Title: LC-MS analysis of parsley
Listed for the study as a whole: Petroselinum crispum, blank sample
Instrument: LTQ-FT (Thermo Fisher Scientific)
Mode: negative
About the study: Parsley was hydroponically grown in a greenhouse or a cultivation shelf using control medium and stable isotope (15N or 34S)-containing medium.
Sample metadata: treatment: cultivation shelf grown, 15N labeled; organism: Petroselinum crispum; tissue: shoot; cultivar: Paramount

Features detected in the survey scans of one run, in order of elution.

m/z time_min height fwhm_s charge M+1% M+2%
1017.4405 59.29 2.8e4 16 1 54 13
327.2176 59.33 6.0e4 18 1 16 -
1174.3139 59.41 2.5e4 41 - - -
981.3045 59.45 7.9e4 16 1 51 16
765.2241 59.57 2.4e4 19 1 34 -
977.3671 59.57 2.2e4 17 1 54 20
847.3395 59.77 3.7e4 20 1 45 11
1029.2682 59.82 4.7e4 87 1 56 22
931.3240 59.86 2.2e4 20 1 48 9
571.2031 59.86 2.1e4 17 1 29 -
925.4801 59.90 2.7e4 17 1 46 21
710.2608 60.24 8.6e4 19 1 28 8
781.2869 60.24 5.3e4 19 1 36 12
663.2597 60.24 4.2e4 28 1 35 12
1205.4060 60.24 3.4e4 19 1 51 21
615.2394 60.24 2.8e4 19 1 34 -
962.2563 60.24 2.5e4 23 - - -
959.6903 60.24 2.1e4 23 - - -
967.4293 60.24 2.0e4 23 - - -
683.2417 60.28 5.3e4 23 1 39 32
645.2712 60.28 2.1e4 19 - - -
461.2394 60.43 2.2e4 18 1 28 -
1051.4726 60.46 4.3e4 15 1 55 18
631.2339 60.50 8.7e4 20 1 32 6
359.2074 60.58 9.6e4 14 1 17 -
403.1974 60.58 3.6e4 17 - - -
1035.3350 60.99 5.5e4 15 1 52 16
793.4372 61.53 7.4e4 15 1 41 11
839.4429 61.53 3.9e4 15 1 47 12
579.2445 61.57 2.4e4 17 1 35 -
557.2599 61.73 4.4e4 17 1 27 -
579.2445 61.97 3.1e4 17 1 30 -
513.1400 62.10 3.6e4 32 1 27 -
701.3016 62.43 2.1e4 18 1 34 8
643.2600 62.64 4.6e4 15 1 31 7
645.2492 63.53 2.6e4 18 1 38 8
363.1810 63.82 7.7e4 20 1 23 -
703.1657 63.87 2.1e4 30 1 39 -
559.2757 64.55 3.8e4 18 1 28 5
703.1656 64.76 2.3e4 43 1 37 -
